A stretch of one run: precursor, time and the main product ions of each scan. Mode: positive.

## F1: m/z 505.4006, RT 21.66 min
Mass, I
496.9049, 100
487.4023, 69
488.3652, 33
447.2528, 22
497.5296, 21
445.4293, 20
417.3346, 13
420.9625, 12
469.2333, 10
448.1429, 10
496.1392, 9
461.2856, 9
449.3507, 8
405.2531, 7
319.1981, 7
446.2066, 6
299.1530, 6
197.1497, 6
428.3603, 6
365.2666, 6
363.4128, 6
345.0878, 6

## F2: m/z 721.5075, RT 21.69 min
Mass, I
661.2707, 100
703.6652, 99
663.3336, 61
704.5482, 49
636.3275, 44
685.1722, 34
702.8247, 29
591.4067, 29
483.2493, 27
633.3804, 24
677.3627, 24
675.5900, 20
647.6392, 19
521.2312, 18
589.2631, 18
645.8979, 17
621.1897, 17
513.4989, 15
709.7664, 14
312.3216, 14
686.4707, 14
533.4410, 13

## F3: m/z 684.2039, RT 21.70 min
Mass, I
341.0184, 100
359.0292, 66
355.0705, 65
221.0847, 44
429.0896, 37
149.0451, 26
225.0433, 25
281.0517, 19
285.0104, 17
400.9852, 16
299.0623, 12
239.0956, 11
147.0658, 10
207.0327, 10
266.9994, 9
223.0642, 7
475.0046, 6
418.9963, 4
295.1039, 3
167.0555, 3
415.0381, 3
489.0569, 2

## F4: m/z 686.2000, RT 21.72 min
Mass, I
343.0161, 100
341.0187, 94
361.0271, 64
221.0849, 60
357.0681, 60
359.0297, 52
355.0708, 49
342.0190, 48
431.0877, 46
149.0450, 43
225.0438, 36
360.0296, 27
356.0721, 22
429.0893, 22
223.0793, 20
402.9843, 19
283.0491, 18
285.0101, 17
430.0888, 16
281.0528, 14
239.0956, 13
299.0632, 11

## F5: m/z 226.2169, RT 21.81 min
Mass, I
166.1429, 100
167.1957, 91
141.1210, 83
208.0993, 43
123.0591, 36
150.1551, 28
209.2049, 17
184.1591, 15
192.2467, 4
136.0747, 3
154.1518, 3
194.1519, 3
190.1993, 3
185.0912, 3
128.1109, 2

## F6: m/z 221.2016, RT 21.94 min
Mass, I
203.1940, 100
204.1260, 63
161.1082, 50
161.9779, 33
175.1096, 31
165.1663, 29
179.2282, 21
193.1636, 18
163.1527, 18
177.1940, 14
151.1344, 10
185.2047, 6
149.1692, 4
137.1512, 4
180.0429, 4
189.1473, 3
57.0797, 2
115.1115, 2

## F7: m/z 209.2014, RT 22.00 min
Mass, I
191.1259, 100
182.2155, 72
149.0651, 57
167.0945, 44
192.2173, 19
100.1080, 16
124.1456, 16
153.0872, 12
166.1711, 10
151.1460, 8
135.1354, 4
121.1287, 3
168.0259, 3
181.2005, 3
69.0814, 2
177.1681, 2
137.1348, 2
149.9021, 2

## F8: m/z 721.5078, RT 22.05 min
Mass, I
661.4483, 100
663.3354, 87
703.6733, 87
685.6376, 77
636.2831, 74
702.9527, 73
704.5748, 66
465.4359, 53
647.3262, 50
637.1906, 45
678.8791, 44
591.3749, 43
633.3504, 41
660.4887, 40
373.2748, 30
675.6313, 30
387.1143, 27
481.2994, 26
361.3442, 25
589.3400, 22
577.3740, 21
477.2491, 21

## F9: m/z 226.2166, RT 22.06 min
Mass, I
226.2158, 100
100.1063, 42
86.1199, 40
166.0945, 35
167.1346, 29
141.1192, 20
208.1886, 16
150.1518, 9
123.1666, 8
209.2515, 6
169.1716, 3
127.1687, 3
184.1416, 2
180.1597, 2
126.1494, 2
124.0903, 2
198.1000, 1
83.1152, 1
155.1424, 1
136.1330, 1
185.2131, 1
122.1179, 1

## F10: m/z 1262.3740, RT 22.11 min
Mass, I
1174.9602, 100
1100.9417, 52
813.4337, 15
1205.6133, 15
1227.1261, 15
1008.7733, 14
1182.6318, 13
877.2491, 12
1245.1227, 12
1151.8704, 10
947.5590, 10
1087.1302, 9
1217.8622, 9
1160.9542, 9
1012.8609, 8
1179.1536, 8
1247.0597, 7
928.7926, 7
449.6698, 6
729.1931, 6
473.4224, 5
522.3279, 5

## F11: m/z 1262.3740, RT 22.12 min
Mass, I
1174.1573, 100
1202.5735, 25
1244.6182, 24
1177.4252, 23
1204.3088, 15
1122.6041, 15
957.8129, 14
1086.0229, 11
1216.7507, 11
1158.8854, 11
1243.9897, 10
818.3558, 10
1180.5505, 10
1172.1415, 9
681.5260, 9
1019.4175, 9
927.0414, 8
817.2653, 8
1014.4366, 8
725.5414, 8
1100.2058, 7
1161.7070, 7

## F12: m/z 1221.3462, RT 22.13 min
Mass, I
1187.1138, 100
429.1274, 24
355.1760, 15
503.1973, 11
430.1718, 9
356.0942, 8
1185.8357, 8
447.1354, 7
504.1392, 7
341.0912, 7
373.1899, 5
505.2056, 5
1164.7322, 4
577.0511, 4
445.1382, 4
1137.2477, 4
965.2778, 3
1187.7972, 3
431.2548, 3
1170.2886, 3
1171.2830, 3
652.2971, 3

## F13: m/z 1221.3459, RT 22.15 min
Mass, I
1186.2467, 100
429.1004, 30
430.1427, 27
1185.2064, 25
355.1362, 20
504.1306, 15
1184.3066, 9
502.9724, 7
281.0095, 6
1170.3835, 5
371.0152, 5
1169.7585, 5
1160.9014, 5
519.2509, 4
584.7758, 3
445.3359, 3
724.0388, 2
706.1025, 2
817.4101, 2
282.1739, 2
446.7446, 2
1021.2501, 2

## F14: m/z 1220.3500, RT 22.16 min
Mass, I
1185.3384, 100
429.0422, 29
355.1375, 22
503.1554, 20
1184.2605, 13
445.0731, 11
340.9670, 9
1183.3812, 8
947.2384, 8
1135.9348, 6
1127.9965, 5
281.1028, 5
371.0651, 5
577.2927, 5
299.2222, 5
266.9926, 4
1012.4297, 4
1169.1094, 4
1077.6088, 3
1160.3024, 3
667.2935, 3
285.0236, 3

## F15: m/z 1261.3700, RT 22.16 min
Mass, I
1173.2657, 100
1099.2305, 67
711.5082, 62
1175.8604, 46
1154.6456, 44
1243.0150, 42
1038.9290, 40
1198.6774, 38
1213.1104, 34
966.0389, 33
815.6647, 33
1245.0508, 29
1176.6399, 28
1131.7146, 22
1217.3871, 21
1211.7047, 21
319.3673, 20
1111.6785, 20
1180.1875, 20
1244.1068, 18
1160.3600, 17
1138.3358, 13

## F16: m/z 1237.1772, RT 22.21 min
Mass, I
1189.1937, 100
1131.0160, 63
1221.1381, 54
1203.1310, 34
1205.0784, 33
1100.9771, 33
1115.0737, 33
1188.5426, 31
1220.4486, 19
1129.9456, 15
1202.4340, 12
1114.2572, 11
1204.2900, 6
1026.9518, 5
1131.7627, 4
1222.5173, 4
1133.1781, 2

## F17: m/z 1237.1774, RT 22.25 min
Mass, I
1188.2001, 100
1220.1909, 68
1130.1592, 61
1202.3279, 34
1114.1560, 31
1204.2283, 23
1201.6456, 20
1187.4971, 20
1100.1947, 20
1129.3273, 15
1203.5182, 14
1219.0742, 11
1026.0791, 8
1099.3820, 7
1221.1355, 4
1113.2069, 3
1221.9735, 3
1116.5488, 2

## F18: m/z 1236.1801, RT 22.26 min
Mass, I
1187.0875, 100
1219.1206, 65
1129.1836, 53
1201.0015, 48
1099.0802, 41
1203.2026, 26
1113.0558, 20
1128.3231, 7
1202.3212, 7
1217.7157, 6
1025.1827, 6
1113.6599, 4
1187.8444, 3
937.0704, 3
1220.0256, 2

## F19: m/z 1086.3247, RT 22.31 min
Mass, I
1001.3735, 100
998.0836, 68
1026.6914, 67
1068.1815, 56
1037.4509, 55
894.2437, 50
834.2419, 49
936.4807, 43
626.1822, 41
820.1381, 38
993.9774, 38
938.5699, 37
968.5112, 36
1036.3184, 36
982.2038, 34
1069.0393, 34
949.3045, 34
1025.9028, 34
999.2059, 33
489.1160, 32
981.5037, 28
973.8854, 28

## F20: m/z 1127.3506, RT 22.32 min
Mass, I
1111.1423, 100
1100.2640, 66
1110.2134, 59
1040.2036, 36
953.0667, 31
1075.0498, 27
992.6708, 25
341.0418, 24
1071.1438, 24
1068.4298, 19
429.1960, 19
984.2584, 18
887.6864, 16
1021.9301, 15
615.7841, 15
1076.3141, 14
682.3696, 14
1054.0952, 13
1010.9636, 13
980.1304, 13
896.1692, 12
355.2355, 12

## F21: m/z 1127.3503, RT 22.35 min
Mass, I
1109.8652, 100
1042.5490, 67
1039.2333, 57
1111.8062, 56
1067.4655, 40
1108.9222, 38
993.9583, 32
1011.5121, 22
1007.6816, 22
1035.4626, 22
562.4362, 20
982.1411, 19
1091.8972, 19
1081.9517, 18
357.2570, 18
517.4985, 17
1076.1619, 17
983.7269, 17
1045.4763, 16
1012.7005, 16
465.4090, 16
1069.8101, 16

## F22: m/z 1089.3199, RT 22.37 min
Mass, I
1071.6929, 100
1004.4346, 49
1030.0988, 45
773.0968, 36
1050.1621, 32
1007.5536, 31
1053.4607, 25
897.0700, 20
985.4466, 17
841.9350, 17
959.6776, 16
615.4445, 16
860.2771, 16
760.9344, 16
1051.8074, 15
817.3557, 15
1031.2091, 14
921.4211, 14
1056.1703, 11
709.5502, 10
804.9293, 10
861.2803, 10

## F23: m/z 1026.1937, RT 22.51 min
Mass, I
728.9239, 100
149.0452, 63
594.9384, 52
221.0848, 47
534.9711, 35
460.9523, 31
654.9045, 30
400.9854, 30
742.9767, 25
147.0659, 20
281.0517, 18
668.9564, 18
225.0435, 15
608.9901, 15
341.0186, 13
299.0621, 12
239.0955, 12
359.0296, 10
344.9771, 9
475.0038, 8
167.0557, 7
418.9957, 7

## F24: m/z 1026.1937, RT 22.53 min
Mass, I
993.0487, 100
1009.0753, 25
905.0521, 16
993.8223, 3

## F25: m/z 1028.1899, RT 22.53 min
Mass, I
730.9225, 100
149.0451, 83
221.0851, 49
729.9254, 36
596.9369, 33
656.9028, 25
147.0658, 23
536.9699, 23
460.9521, 23
728.9251, 22
744.9781, 21
534.9719, 20
595.9390, 20
594.9380, 20
400.9854, 19
281.0514, 17
462.9503, 16
225.0432, 15
670.9571, 14
535.9711, 14
655.9054, 14
461.9510, 13

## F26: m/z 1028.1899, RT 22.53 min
Mass, I
995.1599, 100
1011.2590, 19
994.2648, 18
907.1176, 14
1010.6091, 11
906.2274, 3
995.9094, 2
921.1583, 2

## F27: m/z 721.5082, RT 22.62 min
Mass, I
661.4460, 100
703.5824, 79
663.2231, 68
636.4010, 46
704.3657, 32
633.2130, 31
702.7029, 23
639.1511, 21
591.3497, 20
521.4781, 20
665.4448, 19
686.5966, 19
469.2482, 18
443.1943, 16
517.3300, 16
715.7985, 15
691.3331, 15
321.7005, 13
506.7183, 13
563.4583, 13
405.0658, 13
536.2665, 12

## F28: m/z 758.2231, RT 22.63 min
Mass, I
281.0520, 100
341.0188, 69
299.0624, 63
415.0379, 53
149.0453, 52
221.0850, 47
359.0299, 45
355.0709, 43
225.0435, 26
147.0661, 18
429.0901, 15
344.9772, 14
239.0958, 13
326.9667, 12
285.0106, 11
207.0331, 9
475.0052, 8
400.9857, 6
267.0001, 6
167.0559, 5
223.0644, 4
503.1085, 3

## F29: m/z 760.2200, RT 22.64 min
Mass, I
281.0519, 100
149.0452, 79
299.0623, 62
341.0186, 57
221.0849, 56
282.0525, 40
359.0296, 38
355.0708, 37
283.0489, 37
343.0166, 36
415.0377, 34
417.0356, 33
342.0193, 32
225.0435, 30
416.0387, 28
300.0628, 27
361.0273, 24
147.0661, 24
301.0598, 23
360.0302, 22
357.0688, 22
356.0716, 21

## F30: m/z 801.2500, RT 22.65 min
Mass, I
790.7964, 100
743.4356, 68
716.3089, 67
782.9386, 57
713.5786, 54
741.3046, 51
597.5827, 43
211.2238, 41
551.0509, 37
547.2516, 37
548.4595, 37
296.7320, 35
759.7878, 32
615.4335, 30
755.7949, 27
549.5184, 25
592.0170, 22
707.5040, 21
584.4826, 20
657.5293, 20
744.4387, 19
717.4582, 18

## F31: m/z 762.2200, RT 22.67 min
Mass, I
149.0452, 100
283.0491, 88
281.0519, 84
343.0163, 65
282.0525, 58
221.0850, 57
299.0623, 56
301.0596, 55
417.0351, 52
341.0186, 48
361.0267, 47
357.0682, 41
300.0632, 37
342.0192, 35
223.0813, 34
344.0167, 31
147.0660, 30
418.0356, 30
151.0418, 30
225.0437, 29
284.0492, 26
355.0711, 26

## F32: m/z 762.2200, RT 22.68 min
Mass, I
505.1405, 100
506.1194, 87
283.0559, 85
507.1285, 83
281.0551, 60
431.1085, 54
282.0502, 54
504.2007, 40
432.1001, 38
433.1264, 29
284.0494, 28
430.0931, 25
357.1444, 23
301.0345, 16
284.9863, 14
343.1298, 14
429.1435, 14
299.0097, 13
503.2615, 12
744.4796, 12
300.1079, 11
745.3167, 10

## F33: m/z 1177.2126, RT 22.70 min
Mass, I
1143.1848, 100
1041.1536, 46
1129.1705, 33
1055.2280, 13
1071.2643, 12
1039.9789, 10
967.1848, 9
1161.0106, 8
1144.7629, 8
1145.4219, 7
1054.5642, 3
882.2880, 2

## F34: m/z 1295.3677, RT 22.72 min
Mass, I
1261.2438, 100
355.1161, 30
1259.8104, 25
429.0330, 24
503.1651, 15
1245.1548, 14
431.1593, 14
356.0373, 13
430.1954, 9
357.0916, 9
371.1241, 8
504.1467, 7
324.9724, 7
505.0784, 6
1023.2733, 6
577.1172, 5
725.0001, 4
445.2054, 3
282.1516, 3
891.5292, 3
414.9570, 3
327.7723, 3

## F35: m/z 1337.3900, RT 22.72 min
Mass, I
1232.1672, 100
920.7792, 91
997.7162, 85
1319.7589, 80
1069.7856, 64
1265.9927, 61
817.4069, 61
1187.1354, 49
893.1085, 46
993.5565, 38
670.9783, 34
478.1230, 31
1172.8218, 30
1061.3127, 27
1205.1263, 26
1320.8983, 25
1219.3784, 24
625.2509, 21
281.1466, 19
1298.8296, 17

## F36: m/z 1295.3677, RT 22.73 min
Mass, I
1259.9395, 100
1260.6184, 65
355.1794, 52
429.1568, 49
503.1106, 38
1258.6539, 29
356.2063, 23
430.0815, 23
504.1677, 21
341.1234, 16
1277.7303, 14
324.9859, 12
341.9738, 11
1242.7904, 11
281.1539, 10
370.8782, 9
1243.8481, 8
1038.3944, 7
446.3124, 7
371.6991, 5
1021.5695, 5
445.2516, 5

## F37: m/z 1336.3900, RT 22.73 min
Mass, I
1247.9800, 100
1094.4125, 82
1270.4663, 68
943.5703, 54
602.4326, 27
1247.1617, 24
1108.0736, 23
680.2980, 22
1301.8790, 21

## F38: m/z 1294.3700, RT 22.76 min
Mass, I
1259.4226, 100
429.1555, 58
355.1288, 57
1258.7057, 53
503.0718, 31
1257.5114, 21
1276.3197, 19
341.0727, 17
445.1871, 17
1242.8099, 15
281.1441, 13
371.1983, 12
1256.7115, 11
1021.0948, 10
1262.3916, 9
1239.7358, 9
577.0516, 8
358.9645, 6
799.2939, 6
1264.0615, 6
889.4543, 6
325.0353, 6

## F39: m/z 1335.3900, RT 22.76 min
Mass, I
1205.4119, 100
1317.4369, 76
1025.0431, 75
1165.4482, 58
1100.3711, 53
1274.4558, 43
1250.6013, 42
1253.2257, 40
841.3549, 39
1007.0323, 38
521.2938, 35
1304.9546, 24
1247.4011, 23
890.3954, 23
984.6880, 16
917.1113, 12

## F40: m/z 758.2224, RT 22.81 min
Mass, I
281.0518, 100
341.0184, 70
299.0622, 60
149.0452, 56
415.0372, 54
221.0846, 47
359.0294, 47
355.0702, 44
225.0432, 25
147.0659, 18
429.0893, 16
344.9781, 15
326.9662, 12
239.0956, 12
285.0107, 10
207.0327, 10
266.9982, 7
475.0044, 7
167.0557, 6
400.9866, 6
223.0621, 4
283.2636, 3

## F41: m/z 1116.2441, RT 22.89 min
Mass, I
1100.0436, 100
1068.2013, 29
980.0613, 24
1082.1416, 21
1098.7841, 21
1074.9611, 20
994.3046, 16
1032.3917, 15
817.1422, 14
1084.2998, 14
1010.1223, 12
993.1923, 10
985.6823, 9
1081.1796, 9
1075.9067, 8
1092.9420, 8
806.7271, 7
671.7907, 7
1030.8628, 7
336.0995, 7
1090.0214, 7
1062.5480, 6

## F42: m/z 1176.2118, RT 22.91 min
Mass, I
1160.1439, 100
1128.0573, 65
1039.4270, 29
1117.5043, 27
1040.2397, 25
1092.5306, 24
303.2738, 23
791.0918, 23
1142.0162, 23
1126.9645, 22
1069.9731, 21
1067.5287, 20
1159.1710, 20
469.3465, 20
754.6017, 19
944.0914, 19
1085.4563, 18
1158.4795, 18
1137.1422, 18
968.5994, 18
1140.7749, 17
1095.8534, 16

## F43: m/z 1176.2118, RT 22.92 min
Mass, I
1158.9957, 100
1141.2173, 78
1157.8607, 58
1127.1140, 57
1090.7533, 46
1088.0354, 44
1118.2455, 44
1091.4885, 38
1039.0508, 34
1102.0065, 32
1025.8108, 31
1085.8206, 30
892.2903, 30
1160.1724, 27
1115.8940, 25
785.1854, 22
1072.4297, 21
949.7178, 19
1140.1094, 19
957.3727, 19
970.6426, 18
432.4536, 17

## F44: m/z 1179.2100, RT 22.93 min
Mass, I
1162.2054, 100
1136.6392, 60
1016.8031, 44
1075.2791, 41
1094.3015, 37
1072.7656, 36
1139.5117, 34
1130.2704, 33
1134.9966, 29
619.6252, 28
1091.1123, 24
1160.9668, 23
1004.3577, 23
1105.0823, 22
1127.9423, 21
999.7659, 20
586.8655, 20
1029.5970, 20
1130.9429, 20
1093.4343, 20
1054.4335, 18
1042.3439, 17

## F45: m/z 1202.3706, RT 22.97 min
Mass, I
1143.5988, 100
1188.2074, 99
1185.7759, 73
1185.0381, 72
1152.9033, 62
1086.1603, 61
1167.3055, 50
1149.6245, 48
1018.7443, 46
1114.3538, 42
1102.4452, 40
970.8561, 39
1172.3784, 34
717.1652, 32
1119.4369, 30
865.0308, 26
973.4484, 24
1099.2687, 22
1120.6848, 22
833.3323, 22
1072.0472, 17
1125.5222, 16

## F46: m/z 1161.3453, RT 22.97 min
Mass, I
1127.3683, 100
1111.7798, 94
1113.4269, 86
1112.6990, 72
1104.5964, 52
429.2027, 45
1136.7740, 39
503.2225, 38
1061.6483, 37
813.7922, 34
1144.2540, 29
702.5704, 28
723.7786, 25
1128.3849, 24
890.6887, 24
1004.2948, 23
825.6022, 23
430.0744, 22
505.2308, 22
1019.2874, 21
1017.7499, 21
355.2021, 21

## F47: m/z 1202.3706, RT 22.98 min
Mass, I
1184.2634, 100
1142.3105, 64
1185.0681, 60
910.5455, 40
1166.4451, 39
900.8264, 39
1114.1794, 35
1059.7848, 35
1026.0452, 27
1117.8141, 25
812.2727, 25
1173.4789, 24
1052.6825, 23
681.1484, 22
1032.3574, 21
524.3213, 19
337.2505, 18
1042.8667, 17
1143.1245, 13
419.0994, 13
923.6512, 11
902.2646, 10

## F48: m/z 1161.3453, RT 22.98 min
Mass, I
1112.2739, 100
1076.1146, 51
1087.8430, 36
1143.9460, 29
1095.9512, 26
1121.9756, 24
1076.8777, 23
835.7495, 23
1135.9413, 21
341.8607, 20
605.4831, 20
1011.4560, 17
1145.1562, 17
1079.6578, 17
893.2156, 17
429.0962, 16
1126.2307, 16
1073.4747, 15
1103.1995, 15
1045.4048, 15
1088.6534, 14
294.9148, 14

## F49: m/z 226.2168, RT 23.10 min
Mass, I
86.1217, 100
100.1176, 99
166.0858, 79
167.2002, 61
141.1394, 44
208.1010, 22
168.1968, 20
123.1316, 16
150.0323, 12
184.0862, 11
169.2019, 11
209.2269, 11
127.1550, 6
154.0341, 6
140.1471, 6
126.1524, 4
180.1691, 4
151.9706, 3

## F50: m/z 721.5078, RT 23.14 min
Mass, I
661.3165, 100
703.5143, 96
636.3724, 64
704.5663, 47
663.4024, 40
685.3624, 36
647.4328, 28
535.0683, 21
662.2909, 20
702.4970, 18
675.4975, 17
373.1986, 15
591.4969, 15
639.3810, 14
637.2022, 13
387.2682, 13
443.2417, 12
519.3321, 12
475.2758, 12
677.3038, 11
571.8778, 11
595.2625, 10

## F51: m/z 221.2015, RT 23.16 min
Mass, I
203.1371, 100
204.1008, 38
161.1084, 32
162.0184, 28
175.2133, 28
163.1678, 22
159.1821, 17
193.1485, 16
179.0952, 14
165.1858, 9
111.1048, 9
149.1820, 9
121.1291, 8
136.1100, 8
208.9708, 7
123.0940, 6
179.9217, 6
125.1097, 5
156.9393, 5
151.0896, 4
150.1949, 4
164.1962, 4

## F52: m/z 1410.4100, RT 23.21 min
Mass, I
1317.7979, 100
1351.9376, 93
1325.1433, 78
1176.2482, 73
1321.7849, 58
720.5682, 53
1393.0596, 52
1352.5404, 34
1053.2549, 31
1391.8834, 29
965.3203, 27
1267.8365, 27
1207.0443, 26
775.7241, 26
669.4233, 22
1291.7094, 21
1393.6766, 20
1195.4885, 15
960.6992, 14
1076.7693, 14
986.7898, 13
1214.4529, 12

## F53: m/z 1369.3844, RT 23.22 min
Mass, I
1335.2867, 100
1334.3292, 38
429.0252, 31
355.1339, 20
431.0957, 19
430.1304, 18
503.1591, 18
1333.2531, 14
355.9590, 10
505.2000, 10
1319.0549, 8
357.1118, 8
341.0316, 8
447.0714, 6
444.9116, 6
281.0021, 6
370.7313, 6
281.9326, 5
504.1617, 5
1317.9093, 4
326.0194, 4
373.0760, 4

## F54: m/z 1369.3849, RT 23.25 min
Mass, I
1334.2266, 100
1333.2729, 55
355.1011, 46
429.0372, 34
430.1706, 25
502.9786, 23
504.0386, 19
341.0361, 15
371.0215, 13
356.0308, 9
1317.9552, 7
325.2104, 7
445.2029, 7
372.1152, 7
281.2267, 6
651.0245, 5
577.0919, 5
1315.6732, 5
1112.3004, 5
446.3085, 5
519.2165, 4
890.2262, 4

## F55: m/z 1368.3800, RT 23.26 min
Mass, I
1333.3684, 100
429.1154, 85
355.0768, 79
1332.7369, 62
503.1320, 37
1331.5131, 26
340.9558, 19
1329.7823, 13
371.2897, 12
577.2158, 12
1283.5668, 11
445.1413, 11
1111.3160, 10
359.0214, 8
1035.2146, 7
1306.2664, 7
1218.7167, 6
479.4736, 5
525.4518, 5
415.0178, 5
916.4611, 4
725.0467, 4

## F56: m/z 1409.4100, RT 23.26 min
Mass, I
1409.4292, 100
1391.4045, 21
1368.7886, 14
1373.2280, 13
1079.2661, 11
1316.6515, 10
1259.9761, 9
1259.2212, 9
1018.6682, 9
1390.3706, 8
1366.7555, 8
1349.9828, 8
1308.4314, 7
650.9343, 6
1067.4915, 6
1386.5297, 6
1359.2104, 6
1108.7914, 6
1099.6815, 6
1311.2882, 5
1245.6326, 5
626.5067, 5

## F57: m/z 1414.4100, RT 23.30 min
Mass, I
1370.5533, 100
1315.1328, 75
1292.3011, 67
1395.9641, 67
1372.6143, 62
1329.4277, 60
857.1023, 59
1190.9639, 53
1379.8422, 49
1326.4542, 46
1397.1140, 42
1369.4308, 38
876.7638, 34
1378.8529, 33
833.5145, 29
1398.8016, 25
1356.8912, 24
1386.1888, 24
1235.5923, 24
968.4961, 22
1323.9104, 21
1244.8425, 20

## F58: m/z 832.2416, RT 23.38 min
Mass, I
355.0708, 100
281.0520, 49
221.0850, 48
299.0624, 30
149.0453, 28
341.0188, 26
415.0379, 23
285.0106, 19
359.0296, 17
225.0435, 16
239.0957, 13
400.9857, 12
266.9997, 10
147.0661, 9
344.9775, 7
207.0330, 6
326.9667, 6
429.0899, 6
418.9964, 3
167.0558, 3
489.0577, 2
295.1044, 2

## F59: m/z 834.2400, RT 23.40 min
Mass, I
355.0708, 100
357.0685, 71
221.0850, 68
281.0520, 59
356.0716, 50
149.0453, 49
299.0624, 37
341.0184, 26
225.0435, 26
285.0105, 25
283.0492, 23
282.0522, 22
417.0357, 22
239.0956, 19
415.0377, 18
359.0296, 17
343.0166, 17
147.0661, 15
266.9996, 15
222.0856, 15
301.0601, 14
223.0813, 14

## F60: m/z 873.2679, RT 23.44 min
Mass, I
309.3174, 100
855.5460, 72
310.2426, 60
826.8744, 47
845.0892, 42
413.3623, 41
799.4095, 40
838.6227, 38
788.0664, 38
837.4173, 32
745.3665, 30
852.1261, 28
643.2339, 27
813.5926, 25
812.6494, 22
864.2164, 22
523.1585, 20
791.4700, 20
804.8649, 19
452.9501, 17
767.7974, 17
522.2029, 17

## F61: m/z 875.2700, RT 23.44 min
Mass, I
839.2576, 100
857.8268, 75
790.3525, 56
840.6353, 51
660.4181, 49
856.8917, 47
495.5334, 39
629.0308, 39
845.7661, 37
651.3187, 37
309.2524, 36
755.9160, 36
718.7427, 33
771.5587, 32
238.2238, 30
842.6059, 29
746.6985, 28
692.5992, 27
671.5032, 27
837.4319, 27
249.2711, 25
858.6380, 24

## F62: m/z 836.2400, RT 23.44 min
Mass, I
357.0687, 100
355.0709, 62
221.0850, 59
356.0717, 59
149.0452, 58
283.0490, 46
281.0518, 42
358.0684, 36
223.0813, 32
301.0593, 30
222.0856, 28
343.0166, 28
359.0653, 26
299.0626, 26
417.0349, 25
282.0520, 24
285.0096, 20
225.0432, 18
147.0661, 18
287.0078, 18
361.0271, 16
239.0956, 16

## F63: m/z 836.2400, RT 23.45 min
Mass, I
357.0783, 100
355.0704, 53
356.1343, 48
358.1000, 39
359.0813, 31
819.2231, 16
283.0639, 16
505.1306, 15
281.0749, 13
431.0955, 12
506.1204, 10
507.1769, 9
282.0874, 8
433.1238, 7
267.0141, 7
432.0698, 6
269.0834, 6
284.0880, 5
268.0334, 5
430.1580, 5
581.2012, 4
285.1219, 4

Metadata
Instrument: LTQ Velos ETD
Sample: run type: blank; method: lipidomics LC-MS/MS positive mode
Project: Undiagnosed Disease Network Study Results, CSF lipidomics and metabolomics
Tags: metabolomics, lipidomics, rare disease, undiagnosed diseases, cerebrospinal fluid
